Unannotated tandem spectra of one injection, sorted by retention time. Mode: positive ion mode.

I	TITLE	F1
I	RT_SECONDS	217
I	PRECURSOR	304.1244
M/Z | INTENSITY
112.891 | 230
121.063 | 345
137.060 | 1000
138.066 | 448
178.069 | 144
199.075 | 345
211.091 | 264
253.080 | 310
258.169 | 333
269.137 | 195
269.159 | 213
273.104 | 213
273.146 | 299
285.273 | 213
287.133 | 213
288.283 | 86
289.266 | 121

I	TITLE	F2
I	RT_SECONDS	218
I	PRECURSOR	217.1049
M/Z | INTENSITY
83.022 | 327
104.979 | 85
142.093 | 405
156.968 | 418
156.991 | 235
183.937 | 281
194.980 | 399
201.013 | 359
217.104 | 1000

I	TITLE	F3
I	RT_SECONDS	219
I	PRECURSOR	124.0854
M/Z | INTENSITY
82.021 | 618
84.962 | 434
86.989 | 515
91.024 | 507
96.086 | 390
100.028 | 596
103.102 | 191
105.002 | 302
107.947 | 581
124.087 | 1000

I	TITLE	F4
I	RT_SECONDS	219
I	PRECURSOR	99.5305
M/Z | INTENSITY
79.018 | 482
80.992 | 343
83.116 | 131
88.021 | 795
97.027 | 1000

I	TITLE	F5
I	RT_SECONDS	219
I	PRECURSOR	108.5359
M/Z | INTENSITY
81.945 | 578
82.008 | 197
87.005 | 1000
89.961 | 747
97.029 | 972
97.916 | 253

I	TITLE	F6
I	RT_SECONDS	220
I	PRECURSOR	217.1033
M/Z | INTENSITY
80.952 | 213
106.074 | 400
115.979 | 238
128.062 | 144
161.011 | 356
172.090 | 269
180.008 | 319
180.940 | 350
182.992 | 281
189.117 | 400
194.940 | 363
197.994 | 288
198.120 | 256
205.895 | 125
217.102 | 1000

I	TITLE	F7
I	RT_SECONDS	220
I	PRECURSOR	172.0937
M/Z | INTENSITY
83.087 | 643
87.041 | 1000
95.086 | 743
109.099 | 557
119.078 | 814
121.023 | 886
127.074 | 1000
130.015 | 671
137.091 | 728
153.129 | 743
155.106 | 700
169.966 | 571
172.092 | 728

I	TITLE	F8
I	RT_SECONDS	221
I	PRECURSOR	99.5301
M/Z | INTENSITY
91.999 | 676
96.012 | 1000
97.025 | 765

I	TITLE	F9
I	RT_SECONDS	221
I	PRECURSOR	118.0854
M/Z | INTENSITY
82.016 | 256
118.086 | 1000

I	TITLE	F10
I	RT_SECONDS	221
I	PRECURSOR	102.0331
M/Z | INTENSITY
79.014 | 442
81.521 | 403
88.024 | 1000
90.522 | 343
90.631 | 55
91.542 | 133
91.567 | 88
97.023 | 359
99.530 | 437

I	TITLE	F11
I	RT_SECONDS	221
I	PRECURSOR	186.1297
M/Z | INTENSITY
85.031 | 547
97.100 | 632
109.101 | 461
123.116 | 316
145.099 | 256
153.092 | 342
155.101 | 453
161.966 | 393
163.010 | 410
163.115 | 1000
169.120 | 470
181.125 | 282
184.072 | 188

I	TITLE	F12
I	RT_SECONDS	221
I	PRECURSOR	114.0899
M/Z | INTENSITY
112.090 | 282
114.093 | 1000

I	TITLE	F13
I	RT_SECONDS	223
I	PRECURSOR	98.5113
M/Z | INTENSITY
79.023 | 680
82.996 | 590
87.004 | 610
88.022 | 1000

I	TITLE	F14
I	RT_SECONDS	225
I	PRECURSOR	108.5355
M/Z | INTENSITY
86.506 | 146
97.515 | 253
98.011 | 228
98.512 | 1000

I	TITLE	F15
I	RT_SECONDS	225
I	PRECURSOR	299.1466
M/Z | INTENSITY
107.043 | 240
107.086 | 315
113.056 | 294
208.184 | 308
211.077 | 315
219.144 | 253
225.135 | 240
239.236 | 390
257.245 | 390
261.222 | 151
263.237 | 199
268.886 | 377
277.113 | 404
282.123 | 322
283.169 | 205
283.192 | 329
295.200 | 41
299.146 | 1000

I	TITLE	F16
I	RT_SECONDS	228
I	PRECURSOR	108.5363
M/Z | INTENSITY
87.002 | 385
90.948 | 245
97.031 | 185
97.512 | 220
98.180 | 350
98.512 | 1000
99.693 | 105

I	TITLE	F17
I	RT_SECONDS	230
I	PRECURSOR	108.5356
M/Z | INTENSITY
90.948 | 982
95.979 | 1000
96.010 | 768
100.094 | 714

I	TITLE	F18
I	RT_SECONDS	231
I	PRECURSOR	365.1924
M/Z | INTENSITY
122.036 | 384
167.066 | 233
185.131 | 486
193.008 | 418
203.109 | 370
211.131 | 363
227.134 | 438
236.086 | 267
248.102 | 294
260.223 | 356
267.167 | 370
293.205 | 267
302.050 | 294
311.218 | 240
322.178 | 267
323.203 | 431
345.091 | 247
365.191 | 1000

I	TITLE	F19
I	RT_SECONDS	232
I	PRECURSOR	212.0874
M/Z | INTENSITY
83.051 | 402
88.868 | 213
111.112 | 308
125.098 | 290
125.985 | 260
133.087 | 639
149.936 | 59
169.951 | 160
188.017 | 331
190.097 | 414
193.118 | 302
195.117 | 414
198.137 | 112
209.034 | 284
212.087 | 1000

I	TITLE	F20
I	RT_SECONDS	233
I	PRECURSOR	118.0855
M/Z | INTENSITY
117.959 | 352
118.044 | 198
118.086 | 1000

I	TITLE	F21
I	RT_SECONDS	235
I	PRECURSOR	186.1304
M/Z | INTENSITY
84.955 | 347
86.887 | 354
95.081 | 286
98.981 | 299
99.057 | 313
123.048 | 326
127.094 | 544
135.115 | 286
145.042 | 367
145.105 | 395
154.023 | 306
156.058 | 347
157.026 | 442
163.115 | 1000
175.074 | 415
181.122 | 381
183.121 | 299
186.128 | 762

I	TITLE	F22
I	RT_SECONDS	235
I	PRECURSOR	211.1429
M/Z | INTENSITY
123.079 | 436
130.086 | 218
131.087 | 464
133.098 | 436
134.962 | 391
149.058 | 1000
151.978 | 436
153.053 | 545
168.949 | 391
169.948 | 400
176.030 | 400
176.175 | 55
182.087 | 491
194.946 | 354
200.068 | 473

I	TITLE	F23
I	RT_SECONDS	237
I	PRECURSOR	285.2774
M/Z | INTENSITY
81.071 | 207
109.101 | 188
159.130 | 203
182.159 | 172
182.906 | 199
189.065 | 257
200.115 | 230
210.101 | 199
219.067 | 153
219.194 | 138
244.915 | 195
247.895 | 215
249.042 | 230
250.229 | 165
251.155 | 172
267.190 | 180
269.140 | 130
285.276 | 1000

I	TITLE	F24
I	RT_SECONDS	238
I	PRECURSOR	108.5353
M/Z | INTENSITY
86.502 | 228
87.002 | 266
89.506 | 249
96.006 | 228
97.515 | 311
98.490 | 162
98.511 | 1000
98.681 | 54
98.715 | 224
98.823 | 95
99.611 | 58
100.156 | 232

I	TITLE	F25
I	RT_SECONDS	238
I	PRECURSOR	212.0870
M/Z | INTENSITY
97.023 | 336
107.084 | 274
109.030 | 301
130.083 | 726
131.090 | 308
134.114 | 281
146.112 | 438
151.109 | 404
155.106 | 377
157.030 | 404
169.995 | 459
181.069 | 500
193.011 | 288
193.121 | 253
195.121 | 158
195.165 | 377
201.061 | 288
212.089 | 1000

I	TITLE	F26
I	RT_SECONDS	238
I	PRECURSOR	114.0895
M/Z | INTENSITY
82.539 | 285
86.115 | 151
102.505 | 134
114.091 | 1000

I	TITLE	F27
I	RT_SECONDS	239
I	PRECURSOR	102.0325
M/Z | INTENSITY
79.018 | 284
81.609 | 289
88.023 | 294
90.522 | 335
97.398 | 223
99.533 | 1000

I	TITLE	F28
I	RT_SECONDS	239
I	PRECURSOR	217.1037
M/Z | INTENSITY
99.078 | 194
135.112 | 180
143.085 | 267
149.889 | 28
153.134 | 240
157.078 | 244
158.079 | 253
193.129 | 424
193.218 | 129
200.954 | 184
210.918 | 180
217.100 | 1000

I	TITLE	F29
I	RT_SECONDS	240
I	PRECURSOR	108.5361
M/Z | INTENSITY
96.008 | 202
97.511 | 216
98.011 | 298
98.512 | 1000
99.011 | 195
104.318 | 75

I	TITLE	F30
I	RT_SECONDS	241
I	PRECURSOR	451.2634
M/Z | INTENSITY
89.062 | 706
104.105 | 955
119.085 | 647
135.115 | 955
193.110 | 764
211.076 | 867
211.140 | 1000
225.075 | 838
231.121 | 794
236.095 | 764
275.151 | 809
316.158 | 912
391.206 | 838
430.271 | 691
433.154 | 720
434.288 | 764
449.238 | 676
451.265 | 750

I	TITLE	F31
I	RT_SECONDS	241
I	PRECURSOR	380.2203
M/Z | INTENSITY
133.087 | 692
173.148 | 603
177.089 | 500
181.053 | 1000
184.099 | 487
193.121 | 846
209.114 | 846
211.091 | 833
213.091 | 577
234.102 | 756
239.120 | 526
249.108 | 782
255.051 | 795
315.967 | 628
325.190 | 744
354.108 | 680
365.294 | 487
378.145 | 641

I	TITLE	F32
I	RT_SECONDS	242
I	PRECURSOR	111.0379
M/Z | INTENSITY
79.017 | 236
82.994 | 326
87.010 | 275
88.023 | 318
89.024 | 245
96.008 | 266
97.028 | 1000
99.014 | 635
99.051 | 43
100.030 | 352
102.031 | 249

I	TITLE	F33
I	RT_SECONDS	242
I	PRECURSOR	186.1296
M/Z | INTENSITY
97.053 | 163
103.033 | 52
125.978 | 80
126.951 | 227
127.110 | 138
128.096 | 233
152.063 | 147
162.998 | 132
163.116 | 1000
164.121 | 104
179.979 | 184
181.126 | 377

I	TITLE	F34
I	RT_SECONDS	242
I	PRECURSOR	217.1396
M/Z | INTENSITY
100.088 | 505
111.089 | 469
116.009 | 557
135.124 | 496
137.130 | 319
154.095 | 469
158.079 | 513
183.096 | 1000
199.123 | 434
212.949 | 327

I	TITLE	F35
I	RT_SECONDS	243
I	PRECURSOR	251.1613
M/Z | INTENSITY
101.055 | 382
141.159 | 509
163.038 | 391
164.025 | 455
169.120 | 155
191.049 | 282
200.920 | 446
208.970 | 336
211.019 | 318
228.022 | 209
242.037 | 527
251.164 | 1000

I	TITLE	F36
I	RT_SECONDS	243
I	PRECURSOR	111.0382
M/Z | INTENSITY
87.002 | 1000
88.023 | 503
96.010 | 376
97.032 | 537
99.009 | 751
99.027 | 94
100.011 | 356
102.031 | 450

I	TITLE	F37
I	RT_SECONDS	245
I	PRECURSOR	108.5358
M/Z | INTENSITY
87.007 | 1000
96.008 | 500
106.041 | 726

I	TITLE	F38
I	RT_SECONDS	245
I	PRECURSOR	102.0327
M/Z | INTENSITY
88.024 | 1000
97.028 | 353

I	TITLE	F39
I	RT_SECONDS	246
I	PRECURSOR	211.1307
M/Z | INTENSITY
82.027 | 775
107.086 | 930
114.090 | 563
119.087 | 592
130.083 | 606
135.964 | 155
140.032 | 803
149.945 | 817
166.011 | 803
175.097 | 592
183.083 | 1000
194.960 | 944
195.129 | 662
198.140 | 690

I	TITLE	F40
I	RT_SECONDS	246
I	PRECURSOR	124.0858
M/Z | INTENSITY
91.026 | 487
100.029 | 585
106.004 | 342
124.089 | 1000

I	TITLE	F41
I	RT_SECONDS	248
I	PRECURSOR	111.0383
M/Z | INTENSITY
87.002 | 614
88.023 | 957
90.085 | 443
91.027 | 1000
99.110 | 271
111.040 | 729

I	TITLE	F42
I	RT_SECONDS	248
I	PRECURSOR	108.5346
M/Z | INTENSITY
89.507 | 389
97.514 | 706
98.013 | 339
98.512 | 1000
99.534 | 372
100.538 | 111
106.517 | 422

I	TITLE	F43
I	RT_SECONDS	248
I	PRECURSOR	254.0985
M/Z | INTENSITY
87.041 | 549
133.082 | 314
135.032 | 353
137.056 | 386
141.090 | 314
153.102 | 216
172.095 | 1000
174.110 | 353
213.001 | 392
216.963 | 229
219.208 | 288
229.947 | 588
234.951 | 425
239.151 | 340
254.101 | 824

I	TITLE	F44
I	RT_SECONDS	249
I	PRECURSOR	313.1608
M/Z | INTENSITY
139.111 | 190
149.061 | 208
161.125 | 217
169.203 | 371
172.093 | 59
191.068 | 154
192.081 | 213
212.196 | 163
213.025 | 186
230.255 | 222
253.153 | 158
265.270 | 204
275.080 | 226
275.286 | 222
293.168 | 181
313.157 | 1000

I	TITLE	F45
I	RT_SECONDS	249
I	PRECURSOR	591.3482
M/Z | INTENSITY
233.139 | 428
234.129 | 412
237.074 | 437
261.068 | 412
277.140 | 437
278.190 | 1000
279.200 | 983
279.235 | 454
326.956 | 538
407.180 | 420
415.129 | 462
471.104 | 479
507.916 | 428
508.682 | 697
528.204 | 445
541.356 | 454
555.293 | 412
562.040 | 672

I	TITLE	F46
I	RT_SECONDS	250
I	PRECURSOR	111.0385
M/Z | INTENSITY
79.017 | 268
88.023 | 916
95.907 | 845
96.010 | 873
97.029 | 774
98.003 | 1000
99.013 | 817
99.955 | 268
100.030 | 930

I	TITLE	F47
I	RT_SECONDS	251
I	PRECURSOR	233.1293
M/Z | INTENSITY
86.065 | 455
125.148 | 70
136.932 | 410
145.980 | 77
154.999 | 282
172.097 | 372
173.088 | 378
190.072 | 212
199.171 | 109
214.985 | 340
217.109 | 250
233.130 | 1000

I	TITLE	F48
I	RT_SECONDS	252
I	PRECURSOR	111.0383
M/Z | INTENSITY
79.016 | 457
82.025 | 802
88.022 | 1000
97.029 | 975
99.015 | 519
102.035 | 469

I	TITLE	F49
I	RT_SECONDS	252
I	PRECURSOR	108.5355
M/Z | INTENSITY
81.634 | 231
87.004 | 219
88.509 | 161
89.289 | 215
89.507 | 104
90.529 | 277
97.027 | 215
97.515 | 500
98.511 | 1000
106.837 | 77

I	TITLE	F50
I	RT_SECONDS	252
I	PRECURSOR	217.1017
M/Z | INTENSITY
97.027 | 240
117.054 | 175
147.116 | 301
155.069 | 581
165.093 | 275
171.984 | 205
189.136 | 148
191.011 | 153
191.115 | 175
201.154 | 205
211.010 | 92
217.105 | 1000

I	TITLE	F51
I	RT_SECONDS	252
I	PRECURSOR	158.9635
M/Z | INTENSITY
101.003 | 908
103.037 | 569
113.959 | 569
114.027 | 831
131.970 | 1000
141.086 | 969

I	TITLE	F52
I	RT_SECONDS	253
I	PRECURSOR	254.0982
M/Z | INTENSITY
115.960 | 211
121.041 | 191
123.077 | 206
137.058 | 151
143.883 | 302
146.105 | 246
151.109 | 206
157.028 | 201
163.076 | 302
172.094 | 513
173.098 | 226
178.082 | 302
213.100 | 176
228.070 | 226
233.063 | 191
234.954 | 221
237.218 | 231
254.098 | 1000

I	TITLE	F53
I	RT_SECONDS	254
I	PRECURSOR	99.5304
M/Z | INTENSITY
79.017 | 156
81.068 | 475
99.531 | 1000

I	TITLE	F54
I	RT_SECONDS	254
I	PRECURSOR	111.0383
M/Z | INTENSITY
87.006 | 1000
88.026 | 409
91.025 | 403
91.065 | 94
96.011 | 698
97.028 | 553
97.086 | 120
99.014 | 591
102.033 | 409

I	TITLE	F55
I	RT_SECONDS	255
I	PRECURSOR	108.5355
M/Z | INTENSITY
87.002 | 201
98.511 | 1000

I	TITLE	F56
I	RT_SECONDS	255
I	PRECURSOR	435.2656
M/Z | INTENSITY
161.092 | 364
205.038 | 308
230.134 | 329
232.123 | 420
233.959 | 224
257.007 | 461
265.134 | 203
277.173 | 245
294.329 | 210
296.965 | 497
348.938 | 252
373.239 | 231
379.181 | 294
401.225 | 399
412.052 | 469
433.237 | 329
433.274 | 371
435.267 | 1000

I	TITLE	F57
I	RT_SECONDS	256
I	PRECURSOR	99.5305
M/Z | INTENSITY
79.018 | 688
88.023 | 1000
89.030 | 524
90.000 | 533
90.017 | 574
97.022 | 533

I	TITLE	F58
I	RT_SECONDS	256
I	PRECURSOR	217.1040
M/Z | INTENSITY
95.083 | 393
99.081 | 559
109.099 | 200
119.085 | 310
127.110 | 379
158.081 | 414
171.137 | 310
172.096 | 524
181.168 | 179
186.103 | 476
192.969 | 345
194.938 | 303
217.102 | 1000

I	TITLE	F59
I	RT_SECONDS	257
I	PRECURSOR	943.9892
M/Z | INTENSITY
301.117 | 217
354.145 | 208
394.129 | 233
409.148 | 196
414.052 | 213
452.086 | 204
455.559 | 258
487.055 | 188
575.314 | 229
621.211 | 288
657.130 | 225
752.482 | 208
783.725 | 188
815.302 | 208
818.427 | 242
879.956 | 200
887.343 | 221
943.991 | 1000

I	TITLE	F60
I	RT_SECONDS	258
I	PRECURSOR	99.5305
M/Z | INTENSITY
88.022 | 1000
97.024 | 430
98.028 | 158

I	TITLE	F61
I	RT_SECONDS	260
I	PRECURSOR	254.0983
M/Z | INTENSITY
87.043 | 1000
102.946 | 273
111.080 | 503
115.073 | 338
133.964 | 374
139.074 | 360
172.096 | 417
195.949 | 273
219.933 | 237
237.138 | 367
237.224 | 237
239.129 | 367
254.099 | 935

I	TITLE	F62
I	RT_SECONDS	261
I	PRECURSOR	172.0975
M/Z | INTENSITY
101.093 | 853
109.960 | 1000
110.100 | 721
111.884 | 353
114.092 | 794
125.105 | 765
130.960 | 912
137.051 | 779
149.136 | 632
153.972 | 662

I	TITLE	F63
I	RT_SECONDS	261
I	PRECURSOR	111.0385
M/Z | INTENSITY
79.019 | 380
87.002 | 481
88.024 | 1000
91.029 | 434
96.009 | 830
97.031 | 542
99.010 | 426
99.025 | 426
100.026 | 496
111.038 | 488

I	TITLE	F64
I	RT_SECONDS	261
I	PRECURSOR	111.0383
M/Z | INTENSITY
79.015 | 500
87.001 | 709
88.025 | 1000
89.030 | 358
92.937 | 388
96.011 | 709
97.024 | 552
99.011 | 388
101.073 | 134
109.034 | 530

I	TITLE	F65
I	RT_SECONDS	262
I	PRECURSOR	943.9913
M/Z | INTENSITY
174.028 | 254
208.072 | 304
262.119 | 321
279.062 | 276
435.827 | 232
457.168 | 276
473.074 | 243
527.153 | 238
619.335 | 243
645.439 | 265
647.830 | 298
651.168 | 354
673.138 | 227
685.236 | 260
784.264 | 409
905.125 | 271
940.414 | 254
943.993 | 1000

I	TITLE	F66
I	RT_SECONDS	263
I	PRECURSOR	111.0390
M/Z | INTENSITY
79.015 | 885
88.024 | 808
88.105 | 282
96.010 | 692
97.010 | 1000
97.025 | 924
99.094 | 269
99.881 | 346
100.951 | 333
102.035 | 975
106.936 | 885

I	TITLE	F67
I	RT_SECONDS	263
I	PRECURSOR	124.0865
M/Z | INTENSITY
91.026 | 1000
92.024 | 275
100.032 | 339
102.035 | 365
113.035 | 365
124.084 | 852

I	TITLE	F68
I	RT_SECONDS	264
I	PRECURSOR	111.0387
M/Z | INTENSITY
88.023 | 556
93.035 | 454
97.025 | 481
99.010 | 1000

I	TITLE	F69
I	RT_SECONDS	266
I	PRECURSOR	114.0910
M/Z | INTENSITY
96.080 | 75
114.091 | 1000

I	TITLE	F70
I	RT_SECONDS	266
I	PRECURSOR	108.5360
M/Z | INTENSITY
86.010 | 333
96.010 | 598
98.512 | 1000
99.512 | 286

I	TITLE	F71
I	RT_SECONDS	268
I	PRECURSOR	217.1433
M/Z | INTENSITY
97.104 | 253
98.103 | 357
113.965 | 325
125.096 | 1000
135.082 | 286
143.104 | 208
157.043 | 325
158.151 | 331
166.991 | 234
171.103 | 279
171.140 | 448
176.027 | 364
199.132 | 273
207.075 | 500
217.140 | 675

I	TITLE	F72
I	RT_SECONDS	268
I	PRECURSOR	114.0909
M/Z | INTENSITY
78.018 | 56
94.041 | 146
114.090 | 1000

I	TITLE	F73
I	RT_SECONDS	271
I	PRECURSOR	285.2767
M/Z | INTENSITY
107.084 | 483
121.098 | 319
159.133 | 457
169.120 | 474
192.191 | 457
219.197 | 535
224.935 | 345
228.912 | 422
231.137 | 483
233.215 | 345
242.950 | 414
245.065 | 500
249.146 | 483
249.183 | 422
267.154 | 431
267.222 | 509
268.149 | 328
285.274 | 1000

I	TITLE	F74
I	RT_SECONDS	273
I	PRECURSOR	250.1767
M/Z | INTENSITY
97.997 | 667
99.080 | 985
117.090 | 849
123.114 | 758
125.090 | 318
141.095 | 773
165.183 | 91
173.099 | 697
173.159 | 485
191.060 | 803
192.917 | 864
203.929 | 455
225.009 | 621
231.028 | 591
250.173 | 1000

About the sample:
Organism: Homo sapiens
MS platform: maXis
Clinical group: healthy
Treatment: personal products before study
Time: week 0
Material: skin swab, Foot
Method: C18 positive ESI, maXis Q-TOF
Data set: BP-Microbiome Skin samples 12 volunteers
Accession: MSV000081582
